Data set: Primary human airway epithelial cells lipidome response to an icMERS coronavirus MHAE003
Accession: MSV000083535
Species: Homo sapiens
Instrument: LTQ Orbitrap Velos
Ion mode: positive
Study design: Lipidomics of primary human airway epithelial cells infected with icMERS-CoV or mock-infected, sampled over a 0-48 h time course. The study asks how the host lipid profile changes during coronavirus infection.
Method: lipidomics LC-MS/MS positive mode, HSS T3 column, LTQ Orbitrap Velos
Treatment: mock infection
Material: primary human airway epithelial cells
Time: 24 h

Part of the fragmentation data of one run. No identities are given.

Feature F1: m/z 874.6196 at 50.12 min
[195.2181,594],[196.2528,999],[197.1479,45],
[339.6536,125],[522.7310,73],[540.8125,83],
[604.9331,50],[608.9701,28],[611.1727,31],
[614.7868,327],[616.8386,40],[650.7828,45],
[689.8231,873],[730.8101,44],[739.8976,51],
[748.8724,33],[761.9280,28],[762.9001,32],
[814.9755,41],[815.9749,46],[816.8894,116],
[839.2587,51],[839.8943,50],[840.9276,46],
[842.7963,53],[856.4258,43],[857.0380,314],
[857.8591,67]

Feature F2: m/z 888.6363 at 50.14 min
[195.0457,266],[210.2614,999],[211.1883,379],
[403.7544,29],[614.8257,30],[621.8127,32],
[628.8255,36],[629.8446,178],[634.7213,37],
[647.6869,28],[674.7199,33],[677.6771,31],
[690.9207,26],[705.2058,52],[759.4907,43],
[769.9760,41],[776.8439,43],[785.9940,45],
[813.8416,65],[815.9590,30],[827.0175,28],
[829.8958,70],[831.7870,85],[833.8888,47],
[857.6785,177],[871.2012,81],[872.0386,284],
[880.2954,43]

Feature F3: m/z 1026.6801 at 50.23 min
[227.1415,36],[255.3232,30],[282.3292,22],
[520.6187,112],[521.6201,145],[522.7202,141],
[538.9705,22],[540.7854,41],[651.6016,22],
[683.7797,46],[684.9369,38],[701.7538,21],
[844.7194,21],[846.9474,118],[863.4561,26],
[864.9852,71],[884.9619,22],[912.8909,25],
[915.1487,50],[950.8583,28],[966.7904,24],
[968.9857,20],[991.6481,36],[995.0804,27],
[1008.8976,999],[1010.1324,43]

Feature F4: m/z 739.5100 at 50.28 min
[155.1360,60],[203.2480,30],[211.1231,64],
[247.2726,80],[266.1475,29],[303.3550,359],
[304.2149,35],[321.3713,178],[401.4115,139],
[419.4949,161],[457.4422,146],[475.5472,219],
[500.8234,32],[529.6617,34],[598.8293,83],
[603.7406,793],[608.8763,46],[647.6355,36],
[679.8446,166],[680.7382,74],[681.7269,41],
[683.7369,69],[695.1204,30],[707.7589,43],
[720.8619,85],[721.9867,586],[722.6616,999],
[723.5658,31]

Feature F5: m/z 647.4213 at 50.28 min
[479.2349,60],[535.2972,507],[591.3600,999],
[647.4225,922]

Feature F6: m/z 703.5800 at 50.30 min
[184.1409,999],[529.8110,22],[569.9387,22],
[645.7960,51],[685.8258,128]

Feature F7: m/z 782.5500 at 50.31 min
[184.1022,999],[185.0258,211],[186.1814,36],
[262.1038,21],[346.3067,21],[575.6813,30],
[623.7828,21],[641.7362,248],[647.6929,182],
[677.7534,23],[695.0320,34],[695.6682,287],
[696.4778,27],[722.8802,30],[723.7249,128],
[724.7991,67],[739.0503,20],[749.1631,25],
[763.8699,73],[764.7676,168],[765.7305,50]

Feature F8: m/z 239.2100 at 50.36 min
[124.1493,168],[138.1533,100],[140.1709,75],
[167.2033,132],[178.2178,48],[182.2146,355],
[197.1532,29],[221.2462,999],[222.2486,369],
[222.9567,25]

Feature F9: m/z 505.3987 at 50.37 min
[281.2913,198],[283.2666,130],[416.8042,112],
[431.6656,269],[433.7080,123],[445.6511,701],
[447.6554,678],[449.4215,999],[476.8854,199],
[486.7068,313]

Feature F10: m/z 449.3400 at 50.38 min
[111.0928,238],[121.1285,246],[125.1478,343],
[136.1194,267],[137.1306,617],[149.1060,261],
[151.1892,433],[155.1987,224],[165.1574,832],
[207.2370,302],[281.3366,223],[290.2338,346],
[291.3095,740],[389.4513,668],[419.7223,361],
[421.6761,449],[432.5291,999],[433.3170,472]

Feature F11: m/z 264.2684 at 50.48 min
[152.1516,999],[155.9383,359],[170.0906,223],
[178.1229,807],[183.8282,144],[191.1023,103],
[218.8275,199]

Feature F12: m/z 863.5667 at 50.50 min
[287.3174,31],[487.5416,22],[520.9542,111],
[521.6655,207],[539.5074,59],[559.6500,26],
[577.7316,168],[581.4097,44],[601.2690,26],
[603.7991,162],[623.4794,25],[683.9308,34],
[703.8798,32],[730.8657,59],[731.8760,135],
[732.7723,456],[787.9746,26],[803.5422,26],
[804.7520,88],[805.7302,22],[828.1099,40],
[831.5381,32],[845.8069,999],[846.7769,33]

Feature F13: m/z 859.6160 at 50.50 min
[184.0733,68],[265.0079,31],[283.0190,999],
[283.2635,104],[284.2661,38],[577.5189,212],
[599.4985,33]

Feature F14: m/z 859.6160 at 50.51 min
[283.1877,999],[284.1783,86],[495.5794,106],
[521.6119,68],[577.7251,381],[599.7405,349],
[617.7847,45],[660.7005,39],[728.9385,23],
[742.9508,22],[747.8290,20],[756.8990,28],
[799.9174,23],[801.9210,30],[827.8846,33],
[829.8744,25],[841.0974,34],[841.9473,201],
[842.9351,22]

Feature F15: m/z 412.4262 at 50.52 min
[90.0915,26],[95.0856,35],[102.0207,28],
[123.1171,29],[131.1669,26],[136.9158,28],
[142.1225,92],[171.9938,28],[190.9124,32],
[198.7657,27],[217.9700,30],[229.0734,23],
[236.8275,40],[241.1809,31],[282.3157,139],
[298.3126,30],[300.3259,999],[301.1410,133],
[308.8127,27],[326.3745,45],[338.3406,77],
[338.3773,72],[351.3633,39],[367.3787,36],
[370.4070,67],[383.4085,48],[384.4130,90],
[394.4042,359]

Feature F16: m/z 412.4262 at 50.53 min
[104.0982,38],[113.1437,125],[138.1744,41],
[154.1019,75],[155.0776,85],[204.9519,42],
[216.9975,72],[241.2911,224],[301.2293,233],
[311.7764,49],[351.6843,184],[353.3859,78],
[368.4507,219],[370.6863,209],[376.6819,169],
[382.6771,208],[384.6570,494],[395.4567,999],
[397.2327,63]

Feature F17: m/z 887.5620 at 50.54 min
[95.0858,115],[96.1075,85],[118.9959,74],
[184.0731,999],[187.9159,70],[235.1579,89],
[283.0184,517],[284.0216,170],[285.0236,133],
[285.7006,75],[309.6924,80],[324.9844,63],
[325.0055,70],[381.6578,79],[401.9562,85],
[553.4984,132],[574.9384,79],[596.2987,99],
[599.6260,82],[605.5391,173],[627.5324,631],
[787.1956,76],[846.3959,95]

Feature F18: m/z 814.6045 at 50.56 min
[184.0482,919],[185.1356,61],[227.2218,136],
[228.2821,37],[476.4654,26],[557.7665,26],
[559.7271,34],[627.7753,164],[628.7923,155],
[629.7085,999],[630.7281,46],[673.8711,32],
[680.6396,42],[700.7853,35],[702.8363,31],
[729.2015,38],[730.0924,36],[730.7815,29],
[733.7863,27],[738.9974,33],[754.8593,70],
[755.7894,126],[756.7358,165],[778.8922,41],
[782.8625,56],[796.8547,343],[797.8951,48],
[805.9528,55]

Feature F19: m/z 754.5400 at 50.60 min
[184.1407,999],[185.1310,54],[569.6968,36],
[570.6473,155],[571.7317,100],[693.7543,99],
[694.6857,933],[695.6715,528],[696.6149,21],
[736.8923,21]

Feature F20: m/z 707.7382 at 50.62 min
[184.1696,999],[185.0963,121],[186.1481,43],
[356.4236,312],[470.7116,20],[525.6902,23],
[551.8508,24],[567.7771,50],[596.6775,22],
[607.6306,43],[634.7552,21],[645.9160,66],
[648.8795,46],[649.7472,22],[650.8052,81],
[663.8004,122],[672.9026,22],[690.0344,77],
[690.9119,247],[691.7904,75]

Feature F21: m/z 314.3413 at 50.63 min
[296.3312,47],[314.3418,999]

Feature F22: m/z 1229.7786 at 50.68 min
[309.3233,478],[507.5256,241],[523.4085,182],
[540.8262,227],[546.4343,332],[607.5647,177],
[624.7200,183],[723.6071,206],[730.8528,340],
[839.5499,410],[865.6447,288],[890.3655,315],
[964.1069,277],[970.1854,522],[1006.2766,299],
[1026.3193,327],[1070.8149,206],[1074.2346,331],
[1088.0521,736],[1130.3669,332],[1171.1718,252],
[1174.1160,197],[1179.1595,185],[1184.4028,592],
[1193.4924,557],[1198.0698,336],[1212.3876,999],
[1213.2759,628]

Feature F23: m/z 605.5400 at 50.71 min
[164.1681,111],[267.3162,620],[529.6748,143],
[530.7069,999],[531.7193,410],[548.7105,253],
[549.6030,395],[586.7261,174],[587.7374,487]

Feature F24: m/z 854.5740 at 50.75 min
[466.4796,63],[498.5058,74],[535.6353,75],
[559.5437,120],[575.7881,189],[585.7000,87],
[588.7732,171],[599.6743,148],[603.7218,56],
[606.6826,90],[614.6915,66],[627.7827,121],
[643.8282,61],[665.8442,57],[669.7784,70],
[695.6353,363],[742.7723,75],[794.7766,262],
[795.5890,74],[796.4645,59],[797.0809,119],
[819.2719,55],[819.8804,62],[820.9081,74],
[822.8911,245],[835.9338,53],[836.8961,999],
[837.7965,252]

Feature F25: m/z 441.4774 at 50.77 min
[111.0988,28],[129.1046,57],[189.1186,30],
[203.2227,46],[231.2926,999],[232.0609,71],
[236.2902,20],[273.2977,410],[273.9789,58],
[283.3474,68],[313.7491,20],[315.3688,106],
[325.7447,25],[328.8261,35],[340.3077,29],
[356.7108,41],[381.4343,107],[394.7933,34],
[413.6579,65],[424.4537,212]

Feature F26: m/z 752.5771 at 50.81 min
[184.1366,430],[569.6415,187],[648.6942,50],
[693.6349,999],[694.5906,27],[706.6556,228]

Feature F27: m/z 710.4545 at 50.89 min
[120.9664,104],[136.1153,58],[164.0082,298],
[184.0733,701],[185.0773,158],[186.0788,105],
[244.9228,75],[311.2932,109],[337.8121,62],
[346.8684,68],[359.1019,64],[547.4717,175],
[551.4534,66],[569.4526,228],[647.4202,999]

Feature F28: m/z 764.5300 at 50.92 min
[184.0615,53],[577.6709,149],[578.7253,206],
[579.6738,999],[580.3362,33],[746.7812,39]

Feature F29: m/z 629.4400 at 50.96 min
[271.3398,43],[339.3997,968],[340.4104,999],
[341.3934,521],[343.3896,76],[443.4975,49],
[446.1225,41],[517.5284,143],[527.6704,35],
[537.7927,35],[540.1738,43],[542.8177,41],
[543.7139,40],[545.6417,39],[553.7432,35],
[554.7098,53],[555.7077,55],[566.7343,75],
[568.6171,44],[569.5971,37],[571.6282,195],
[573.0369,34],[583.7086,34],[585.8267,55],
[592.8129,48],[610.7998,281],[611.7125,404],
[612.6925,97]

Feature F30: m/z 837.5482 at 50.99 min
[309.6706,111],[566.6368,122],[577.8058,269],
[578.8412,330],[647.7386,114],[648.7543,152],
[649.8045,173],[650.8213,147],[652.8617,724],
[677.7062,350],[678.6775,198],[679.8588,196],
[683.9237,116],[696.7565,100],[706.8014,144],
[720.8354,248],[725.9653,390],[761.9973,112],
[763.9243,103],[777.6672,225],[779.0615,116],
[779.9292,183],[791.9097,280],[802.2322,280],
[802.8459,631],[805.9271,145],[819.9065,999],
[820.7946,227]

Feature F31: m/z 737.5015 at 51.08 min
[96.8939,30],[97.1188,30],[115.1525,37],
[184.0730,999],[185.0770,140],[223.2015,28],
[549.3003,70],[605.3738,189],[639.4370,147],
[647.4319,32],[661.4357,145]

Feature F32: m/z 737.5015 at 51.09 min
[478.4721,22],[481.3731,23],[527.4370,38],
[534.7787,23],[549.5406,27],[550.7659,30],
[551.7621,95],[552.7452,330],[596.7469,46],
[623.8402,30],[636.7529,22],[639.7310,301],
[645.7427,20],[661.7657,41],[663.7498,23],
[677.1876,22],[677.8395,86],[679.0853,163],
[679.7048,999],[680.4828,80],[681.8468,25],
[692.7817,25],[709.9257,22],[718.8341,85],
[719.8291,241],[720.8411,52]

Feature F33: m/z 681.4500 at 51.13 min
[264.2683,34],[265.2729,30],[475.2591,25],
[494.2549,76],[495.2576,122],[496.2674,41],
[497.2720,65],[549.3128,50],[550.3163,316],
[551.3188,719],[552.3298,41],[553.3374,51],
[605.3727,29],[606.3777,228],[607.3819,999],
[609.4016,27],[663.4440,532]

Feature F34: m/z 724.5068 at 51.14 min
[184.0732,40],[493.2510,43],[495.2653,50],
[549.3126,416],[551.3292,84],[605.3758,999],
[607.3915,52],[623.3843,33],[661.4384,941],
[679.4482,92]

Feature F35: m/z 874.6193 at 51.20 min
[195.0727,540],[196.1922,814],[197.1649,27],
[535.6050,33],[581.7283,94],[603.6932,32],
[605.8653,56],[619.6986,41],[673.9177,36],
[679.7450,229],[680.6729,239],[688.9323,51],
[689.8350,999],[702.7952,38],[756.8245,122],
[757.8032,435],[758.4917,29],[761.9987,33],
[762.8627,43],[772.7467,39],[816.9089,30],
[828.7606,29],[829.9032,67],[839.7145,75],
[842.7189,62],[856.8452,380],[857.8741,56],
[866.1521,35]

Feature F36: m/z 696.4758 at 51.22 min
[363.4435,88],[364.3582,54],[386.4643,72],
[419.3973,148],[420.4604,240],[475.5629,307],
[476.5595,403],[541.6660,55],[583.7061,36],
[584.6344,71],[615.8882,42],[620.7755,37],
[622.9154,56],[632.9964,36],[633.8806,83],
[637.7419,39],[638.7704,86],[639.6933,171],
[640.6420,999],[648.5319,107],[649.7365,66],
[650.7275,137],[651.6602,383],[660.7055,62],
[661.6398,42],[677.7983,112],[678.8038,556],
[679.7363,426]

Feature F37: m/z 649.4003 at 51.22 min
[175.1118,116],[227.2007,330],[228.2041,113],
[251.0472,31],[255.2319,322],[256.2353,137],
[307.1095,201],[331.1098,241],[363.1722,488],
[387.1723,852],[419.2346,56],[425.1513,47],
[439.2036,110],[443.2343,36],[481.2138,364],
[495.2660,294],[537.2766,999],[551.3290,41],
[593.3395,220]

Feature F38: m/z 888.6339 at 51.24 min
[287.2103,199],[603.1191,28],[603.7692,999],
[604.7520,29],[627.9756,28],[628.7947,63],
[629.8566,200],[647.8907,26],[679.6819,52],
[680.7545,57],[751.0854,25],[756.8535,30],
[757.8677,50],[758.8590,204],[759.7234,29],
[760.9484,26],[776.9440,29],[788.8691,32],
[814.1464,34],[815.9338,28],[829.4506,36],
[830.9244,36],[844.8223,33],[853.9177,25],
[854.9950,25],[870.8865,41],[871.9847,175],
[872.8792,67]

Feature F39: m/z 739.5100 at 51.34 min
[184.1269,27],[597.8446,108],[598.7101,999],
[641.6549,37],[676.6074,28],[680.7113,37],
[681.6678,55],[722.4095,254]

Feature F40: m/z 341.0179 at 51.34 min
[91.0575,21],[95.0856,13],[97.1015,10],
[109.1012,9],[310.9667,7],[324.9867,342],
[326.9667,11],[341.0179,999]

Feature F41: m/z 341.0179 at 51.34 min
[121.8456,26],[168.1852,22],[189.7914,21],
[268.3010,63],[272.1880,20],[299.6929,75],
[324.3727,34],[325.1795,999],[326.1070,117],
[327.2459,23]

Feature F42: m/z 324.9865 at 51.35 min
[124.9648,258],[153.0911,131],[165.0285,166],
[179.1915,180],[183.0563,155],[187.2379,110],
[199.1469,134],[213.2253,999],[223.2674,208],
[239.1950,193],[251.3183,157],[262.3080,111],
[278.3265,172],[279.2999,405],[281.3302,169],
[291.2852,287],[293.3227,237],[304.3553,239],
[308.2431,164]

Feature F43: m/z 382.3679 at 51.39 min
[95.0947,41],[109.1466,66],[111.1328,187],
[123.0967,75],[125.1553,148],[179.1214,51],
[209.2498,70],[321.8723,38],[325.1763,999],
[326.9608,26],[341.1521,58],[351.4246,29],
[352.6729,36]

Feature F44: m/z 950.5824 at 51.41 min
[103.1355,51],[115.0755,76],[133.0855,154],
[144.0396,75],[161.8883,56],[172.7995,53],
[184.0731,315],[198.8405,56],[227.2021,75],
[309.2788,999],[310.2823,299],[324.9793,102],
[395.3838,66],[510.8697,55],[637.0117,62],
[781.5217,52],[831.3992,56]

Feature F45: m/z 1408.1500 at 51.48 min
[685.7377,24],[686.7683,28],[703.7810,834],
[704.7834,999],[705.7546,267],[717.7695,39],
[718.7717,38],[886.8497,561],[887.8783,800],
[888.8988,242]

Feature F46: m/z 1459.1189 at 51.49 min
[703.0461,31],[703.7751,520],[717.8525,31],
[756.7731,864],[770.8005,89],[939.8740,999],
[940.5798,38]

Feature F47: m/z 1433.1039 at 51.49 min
[685.8109,26],[703.7827,537],[717.8528,26],
[730.7240,756],[744.8515,82],[913.7826,999]

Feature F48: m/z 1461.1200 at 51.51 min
[703.8467,433],[704.8374,477],[705.8264,81],
[718.8983,23],[730.7452,72],[756.8195,598],
[757.7933,686],[758.7936,177],[770.7980,67],
[771.8339,87],[860.9780,21],[939.9257,664],
[940.9148,999],[941.8873,269]

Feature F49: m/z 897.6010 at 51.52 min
[289.3607,174],[319.2599,119],[336.8643,181],
[382.3688,123],[507.6120,129],[545.0033,204],
[559.4556,221],[562.7984,175],[591.9353,163],
[592.6682,122],[593.2902,125],[603.9637,169],
[606.7332,176],[628.0767,118],[631.8625,193],
[658.5853,176],[703.8667,689],[712.6969,357],
[715.0463,168],[733.8131,200],[756.8167,999],
[766.5635,244],[780.8361,283],[838.7721,154],
[842.1646,218],[861.8865,370],[867.8752,146],
[880.1093,717]

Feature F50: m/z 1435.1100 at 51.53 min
[703.7736,465],[704.8032,509],[705.8197,116],
[717.9177,25],[718.8333,30],[730.7488,551],
[731.7894,688],[732.7743,148],[744.8000,60],
[745.7783,74],[746.8105,24],[834.9720,20],
[913.8705,720],[914.8599,999],[915.8512,284],
[1375.6437,24]

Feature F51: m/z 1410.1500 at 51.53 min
[124.9998,53],[184.0731,999],[185.0767,213],
[186.0774,111]
